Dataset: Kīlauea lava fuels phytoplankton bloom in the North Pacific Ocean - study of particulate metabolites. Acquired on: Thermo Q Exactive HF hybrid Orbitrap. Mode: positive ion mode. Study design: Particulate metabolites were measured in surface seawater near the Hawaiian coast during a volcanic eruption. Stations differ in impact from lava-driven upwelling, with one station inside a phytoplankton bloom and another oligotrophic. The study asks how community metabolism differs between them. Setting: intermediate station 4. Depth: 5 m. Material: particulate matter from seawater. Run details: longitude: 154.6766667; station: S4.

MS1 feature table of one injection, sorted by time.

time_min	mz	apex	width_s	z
7.23	253.1435	5.0e4	3	-
7.23	111.0206	7.8e5	5	-
7.24	337.1436	9.4e4	3	-
7.24	141.9835	8.0e4	12	-
7.24	469.8310	5.8e4	2	2
7.24	275.2331	4.1e4	2	-
7.24	212.1646	4.1e5	3	1
7.24	230.1752	3.3e5	3	1
7.24	227.9828	1.9e5	551	-
7.24	217.1436	9.1e4	3	-
7.24	194.0595	5.3e4	107	-
7.24	169.0755	5.1e4	2	-
7.24	394.2228	4.6e4	2	-
7.24	184.1697	4.5e4	2	-
7.25	158.1540	1.8e5	11	-
7.25	296.1171	4.1e4	2	-
7.26	199.1330	4.5e4	5	-
7.26	189.5887	4.2e4	2	-
7.26	94.5460	3.2e5	143	-
7.27	167.5484	8.1e4	6	-
7.27	90.0089	4.1e4	6	-
7.27	111.0206	8.8e5	3	-
7.28	156.9907	3.8e5	2	-
7.28	246.9545	8.6e4	4	-
7.28	197.0202	7.4e4	20	-
7.28	99.0140	5.5e4	3	-
7.28	195.0503	4.5e4	7	-
7.28	254.9863	4.4e4	7	-
7.28	170.4694	4.3e4	6	-
7.28	244.9574	1.0e5	7	-
7.28	102.0918	9.5e4	90	-
7.28	148.1121	9.2e4	21	-
7.28	141.9836	7.4e4	5	-
7.28	228.2323	6.5e4	6	-
7.28	190.0582	5.8e4	5	-
7.28	200.5863	4.0e4	5	-
7.29	208.5751	6.5e5	20	2
7.29	95.0497	5.9e5	14	-
7.29	180.0730	4.1e5	16	2
7.29	149.0234	3.9e5	49	-
7.29	278.0272	3.1e5	17	-
7.29	319.0538	2.7e5	19	1
7.29	293.9994	1.5e5	5	-
7.29	279.1593	1.4e5	12	1
7.29	167.5485	1.4e5	11	-
7.29	189.0597	1.3e5	13	-
7.29	144.1384	9.2e4	10	-
7.29	262.0497	8.6e4	17	-
7.29	172.1525	7.5e4	7	-
7.29	186.1854	6.5e4	9	-
7.29	218.1572	6.5e4	21	-
7.29	287.1407	6.2e4	3	-
7.29	372.0635	6.0e4	16	-
7.29	160.0229	5.6e4	13	-
7.29	187.1264	5.5e4	6	-
7.29	259.1476	4.7e4	7	-
7.29	185.1149	4.6e4	14	-
7.29	142.9964	4.2e4	16	-
7.29	112.5199	4.1e4	6	-
7.29	199.1806	1.2e5	18	-
7.29	274.0897	9.8e4	3	-
7.29	196.5498	9.6e4	9	-
7.29	216.0938	9.1e4	15	-
7.29	159.0305	8.0e4	12	-
7.29	181.0717	7.1e4	6	-
7.29	222.5883	7.0e4	8	-
7.29	241.1799	4.7e4	7	-
7.29	140.1434	4.6e4	9	-
7.29	236.0716	4.6e4	6	-
7.30	111.0205	7.8e5	1	-
7.30	215.0895	1.7e5	15	-
7.30	216.0965	1.1e5	19	-
7.30	142.0039	6.0e4	13	-
7.30	176.5538	4.6e4	15	-
7.30	317.0912	4.2e4	17	-
7.30	99.0142	5.3e4	3	-
7.32	95.0444	4.3e5	147	-
7.32	124.0413	2.3e5	16	-
7.32	222.5897	6.4e4	3	-
7.32	102.0424	5.4e4	7	-
7.32	646.4012	6.3e4	3	-
7.32	214.1150	4.0e4	17	-
7.33	199.0537	4.6e4	24	-
7.34	146.5187	3.9e4	6	-
7.34	104.0091	3.8e4	48	-
7.35	342.2640	2.6e5	3	1
7.35	111.5380	6.2e4	11	-
7.35	193.0627	5.3e4	42	-
7.35	209.5730	4.5e4	16	-
7.36	197.0201	6.5e4	2	-
7.36	111.5219	6.1e4	3	-
7.37	315.2644	3.9e4	3	-
7.37	168.0162	5.3e5	540	-
7.37	356.2797	1.6e5	3	1
7.37	199.5657	7.1e4	17	-
7.37	209.1173	4.5e4	3	-
7.37	270.9644	3.9e4	62	-
7.37	180.5739	3.9e4	6	-
7.38	111.0206	7.0e5	4	-
7.38	141.9835	5.7e4	3	-
7.38	552.2937	5.5e4	3	-
7.38	191.1067	5.0e4	3	-
7.38	170.4694	4.2e4	7	-
7.39	690.4274	4.2e4	2	-
7.40	200.9913	6.4e4	83	-
7.40	197.0202	6.2e4	3	-
7.40	111.5411	3.3e5	39	-
7.40	157.0852	4.2e4	5	-
7.41	111.0207	6.8e5	3	-
7.41	216.1959	1.4e5	3	-
7.41	300.1059	3.9e4	21	-
7.41	151.0052	3.9e4	12	-
7.42	102.0423	5.2e4	6	-
7.42	200.5863	4.2e4	4	-
7.43	156.9907	2.4e5	2	-
7.43	168.0099	7.9e4	363	-
7.43	222.5907	4.8e4	4	-
7.44	167.1431	7.6e4	3	-
7.44	149.1326	4.7e4	3	-
7.44	104.1074	4.7e4	20	-
7.44	185.1537	7.3e4	3	-
7.45	157.0859	3.9e4	9	-
7.46	290.9637	5.2e4	32	-
7.46	260.1134	1.0e5	37	-
7.46	295.1505	8.3e4	31	-
7.46	180.5744	5.0e4	24	-
7.46	99.0140	3.9e4	4	-
7.46	271.1542	3.8e4	1	-
7.47	141.9835	6.7e4	6	-
7.48	111.0235	5.4e4	2	-
7.49	156.9907	2.7e5	2	-
7.49	220.0789	1.0e5	15	-
7.49	299.2219	4.9e4	3	-
7.50	95.0497	3.8e5	6	-
7.50	103.0344	4.4e4	58	-
7.52	247.2463	3.5e5	21	-
7.52	102.0426	5.1e4	18	-
7.52	291.9334	4.0e4	44	-
7.52	156.9907	2.7e5	3	-
7.52	124.0449	6.9e4	3	-
7.54	222.5903	4.9e4	3	-
7.54	146.5187	4.1e4	3	-
7.55	286.1569	9.7e4	3	1
7.55	111.0206	7.2e5	6	-
7.56	156.9907	2.8e5	1	-
7.56	146.0386	1.0e5	389	-
7.56	169.0088	6.5e4	31	-
7.56	112.5194	4.0e4	3	-
7.57	330.1800	5.0e4	3	-
7.58	197.0203	7.5e4	14	-
7.59	99.0142	4.8e4	8	-
7.60	329.1738	6.3e4	2	-
7.61	484.2698	4.3e5	3	1
7.61	99.0140	4.5e4	1	-
7.63	125.0455	4.1e4	14	-
7.63	199.0295	7.5e5	358	-
7.63	202.2167	7.7e4	24	-
7.64	188.5635	2.3e5	7	-
7.64	102.0917	8.3e4	7	-
7.64	99.0141	5.5e4	2	-
7.65	111.0206	7.9e5	4	-
7.65	141.9836	7.8e4	11	-
7.65	222.5894	6.5e4	7	-
7.65	321.2063	4.2e4	2	-
7.66	165.0703	1.0e5	202	-
7.66	214.1802	4.7e4	8	-
7.66	249.1487	9.8e4	3	-
7.66	169.0089	7.2e4	16	-
7.66	221.1537	4.0e4	6	-
7.67	267.1593	3.2e5	3	1
7.67	198.1854	8.1e4	3	-
7.67	99.0142	5.5e4	9	-
7.67	330.2277	5.2e4	3	-
7.67	285.1698	5.1e4	2	-
7.67	172.0378	5.0e4	75	-
7.67	307.1518	4.2e4	2	-
7.68	111.0206	7.2e5	2	-
7.68	197.0201	7.6e4	2	-
7.69	197.1537	1.0e5	4	-
7.69	102.0918	8.1e4	12	-
7.69	489.2425	4.7e4	2	-
7.71	124.0427	2.0e5	1	-
7.71	141.9836	7.2e4	4	-
7.71	124.0448	5.8e4	3	-
7.73	156.9907	3.8e5	6	-
7.73	102.0426	4.8e4	5	-
7.74	111.0206	7.8e5	1	-
7.74	194.0098	4.4e4	144	-
7.74	141.9835	7.7e4	2	-
7.74	209.5730	4.7e4	3	-
7.75	236.0716	4.7e4	4	-
7.76	370.0666	1.6e5	5	1
7.76	167.5485	1.2e5	6	-
7.76	196.5498	9.2e4	5	-
7.76	190.0583	7.5e4	4	-
7.76	195.0505	4.1e4	4	-
7.77	188.5635	3.7e5	2	-
7.77	209.0768	1.2e5	6	-
7.77	274.0898	9.3e4	3	-
7.77	111.5381	5.0e4	14	-
7.77	180.5749	4.5e4	3	-
7.78	380.0954	8.6e4	5	-
7.78	348.2746	4.2e4	4	-
7.79	111.0206	8.6e5	3	-
7.79	222.5914	5.2e4	3	-
7.81	199.5657	3.9e4	4	-
7.82	357.1688	5.1e4	3	-
7.82	99.0142	6.0e4	5	-
7.82	224.9714	4.6e4	141	-
7.82	95.5460	4.4e4	49	-
7.83	131.5337	5.5e5	47	-
7.83	309.1310	2.3e5	3	1
7.83	304.1756	1.4e5	3	1
7.83	113.0600	1.0e5	3	-
7.83	303.8839	5.3e4	4	-
7.83	90.0088	5.1e4	3	-
7.84	156.9907	4.3e5	5	-
7.84	141.9836	1.0e5	9	-
7.84	197.0202	8.4e4	11	-
7.84	276.0149	5.7e4	10	-
7.84	170.4693	4.8e4	10	-
7.84	157.9874	4.0e4	56	-
7.85	188.5635	2.4e5	4	-
7.85	290.2691	5.4e4	12	-
7.85	217.9789	4.0e4	4	-
7.86	95.0497	3.0e5	13	-
7.86	274.9932	7.0e4	190	-
7.86	222.5917	5.5e4	6	-
7.86	221.1537	5.3e4	5	-
7.87	131.0351	4.6e4	14	-
7.88	262.2378	9.0e4	13	-
7.88	124.0446	5.7e4	2	-
7.89	195.1017	4.8e4	27	-
7.89	225.0547	4.5e4	2	-
7.90	156.9907	3.4e5	3	-
7.90	176.5538	4.7e4	3	-
7.90	95.0497	2.9e5	7	-
7.90	102.0917	9.0e4	6	-
7.91	103.0344	4.2e4	18	-
7.91	102.0258	5.4e4	31	-
7.92	111.0206	8.0e5	1	-
7.93	151.1482	6.1e4	3	-
7.93	111.0206	8.3e5	4	-
7.93	272.1857	5.0e5	3	1
7.93	300.2171	1.9e5	3	1
7.93	169.0088	6.7e4	17	-
7.93	208.5965	5.9e4	3	-
7.93	111.5380	5.8e4	6	-
7.93	171.1005	4.0e4	14	-
7.94	195.1381	1.3e5	3	-
7.94	141.9835	7.7e4	3	-
7.94	277.1411	7.3e4	3	-
7.94	244.2273	7.3e4	17	-
7.94	102.0261	4.8e4	3	-
7.95	111.0205	7.9e5	1	-
7.95	348.2018	1.3e5	3	-
7.95	370.2590	8.8e4	4	-
7.96	156.9907	3.6e5	3	-
7.96	317.2113	8.2e4	5	-
7.96	353.1572	7.7e4	3	-
7.96	99.0142	5.3e4	6	-
7.96	314.2327	4.1e4	3	-
7.96	260.1220	4.8e4	2	-
7.96	299.2007	3.8e4	5	-
7.97	266.1728	2.2e5	3	1
7.97	198.1854	1.8e5	3	1
7.97	289.2486	1.7e5	3	1
7.97	180.1747	1.2e5	3	-
7.97	197.0202	8.7e4	7	-
7.97	163.1482	5.2e4	3	-
7.97	245.1749	5.1e4	3	-
7.97	181.1588	4.1e4	3	-
7.97	209.1537	3.9e4	11	-
7.97	182.5992	4.0e4	2	-
7.98	111.0206	8.9e5	2	-
7.98	358.1749	3.5e5	3	1
7.98	179.0864	7.4e4	3	-
7.98	237.0919	5.3e4	2	-
7.99	188.5635	2.3e5	17	-
7.99	236.0856	1.8e5	3	-
7.99	312.1694	1.1e5	3	-
7.99	375.2015	5.3e4	2	-
7.99	380.1569	4.0e4	2	-
7.99	243.1592	1.0e5	3	-
7.99	357.1686	4.9e4	4	-
7.99	274.0897	4.2e4	8	-
8.00	102.0917	7.9e4	4	-
8.00	95.0491	2.1e5	2	-
8.00	231.1592	1.3e5	2	-
8.00	351.1592	8.1e4	3	-
8.00	126.0055	7.5e4	40	-
8.00	196.5965	5.6e4	3	-
8.00	176.0833	4.4e4	2	-
8.01	111.0208	7.8e5	3	-
8.01	156.9907	3.4e5	7	-
8.01	222.5923	6.2e4	3	-
8.04	141.9836	9.0e4	7	-
8.04	102.0917	7.9e4	10	-
8.04	549.2367	6.2e4	3	-
8.04	311.1364	5.5e4	3	-
8.04	169.9976	3.9e4	46	-
8.05	566.2635	9.2e4	2	-
8.05	239.1642	4.5e4	4	-
8.05	111.0206	8.5e5	3	-
8.05	124.0451	4.5e4	5	-
8.07	215.1642	4.9e4	3	-
8.07	193.1020	7.3e4	4	-
8.07	222.5922	5.7e4	3	-
8.07	389.1918	5.3e4	3	-
8.08	111.0206	7.7e5	1	-
8.08	99.0140	4.9e4	3	-
8.08	90.0089	4.5e4	3	-
8.09	141.9835	6.0e4	2	-
8.09	146.5187	4.2e4	14	-
8.10	288.9390	6.0e4	228	-
8.11	331.1904	1.0e5	2	-
8.11	249.1850	5.0e4	6	-
8.11	313.1798	3.9e4	2	-
8.12	111.0206	8.2e5	2	-
8.12	170.4694	4.2e4	22	-
8.13	141.9835	8.5e4	2	-
8.13	430.2834	7.3e4	5	-
8.14	267.1956	6.9e4	4	-
8.14	251.2006	4.9e4	6	-
8.16	530.3330	9.6e4	3	1
8.16	141.9836	7.3e4	1	-
8.16	295.2269	5.2e4	5	-
8.16	90.0088	4.3e4	4	-
8.17	111.5223	9.8e4	34	-
8.17	102.0425	5.4e4	17	-
8.18	188.5634	1.7e5	2	-
8.19	181.1587	5.5e4	3	-
8.19	95.0490	2.1e5	1	-
8.19	199.1693	7.4e4	4	-
8.19	111.0231	6.0e4	6	-
8.19	129.5358	3.8e4	5	-
8.20	283.1418	5.3e4	18	-
8.20	181.0902	9.2e4	20	-
8.20	331.2480	7.5e4	6	-
8.20	169.0088	6.8e4	5	-
8.20	222.5909	6.6e4	9	-
8.23	99.0141	6.9e4	4	-
8.23	179.0864	4.2e4	3	-
8.24	169.0171	5.1e4	44	-
8.25	293.2112	9.3e4	3	-
8.25	90.0088	5.5e4	5	-
8.25	304.6905	3.9e4	3	-
8.26	169.0086	5.2e4	1	-
8.26	223.1626	2.2e5	24	1
8.26	188.5635	1.8e5	4	-
8.27	184.1329	5.1e4	8	-
8.28	141.9836	1.6e5	5	-
8.28	131.0350	6.2e4	4	-
8.28	133.5301	5.4e4	3	-
8.28	174.9990	4.8e4	10	-
8.28	216.9833	4.2e4	10	-
8.28	168.5631	4.2e4	12	-
8.28	156.9907	6.0e5	19	1
8.28	244.9574	2.6e5	6	-
8.28	246.9545	1.6e5	4	-
8.28	185.9648	1.2e5	6	-
8.28	214.9863	1.0e5	19	-
8.28	226.9913	9.3e4	8	-
8.28	254.9862	9.2e4	5	-
8.28	99.0141	7.5e4	3	-
8.28	262.9681	4.8e4	8	-
8.28	226.1995	4.6e4	17	-
8.28	287.9810	4.3e4	7	-
8.28	187.9618	4.3e4	4	-
8.28	205.9279	4.1e4	6	-
8.28	98.0140	4.0e4	8	-
8.29	95.0496	2.8e5	7	-
8.29	196.5498	1.2e5	5	-
8.29	113.0171	8.6e4	6	-
8.29	117.0282	8.2e4	10	-
8.29	183.1358	6.0e4	20	-
8.29	112.5198	4.8e4	8	-
8.30	225.1962	3.2e5	20	-
8.30	188.5635	2.5e5	9	-
8.30	285.1375	6.9e4	20	-
8.30	102.0426	5.3e4	19	-
8.31	169.0087	7.0e4	4	-
8.31	179.1067	4.1e4	53	-
8.32	99.0140	6.5e4	3	-
8.32	269.2112	7.7e4	7	-
8.33	116.0530	1.2e5	24	-
8.33	222.5930	6.0e4	3	-
8.33	131.0350	4.5e4	3	-
8.34	172.1152	4.8e4	16	-
8.35	200.9903	4.7e4	2	-
8.35	102.0917	8.2e4	12	-
8.36	111.0234	4.4e4	2	-
8.37	140.0213	4.8e5	451	-
8.37	169.0088	7.1e4	17	-
8.38	99.0142	5.6e4	3	-
8.39	102.0916	7.3e4	1	-
8.39	392.1341	4.1e4	4	-
8.39	111.0205	7.4e5	1	-
8.39	95.0497	2.6e5	5	1
8.39	111.5380	5.5e4	18	-
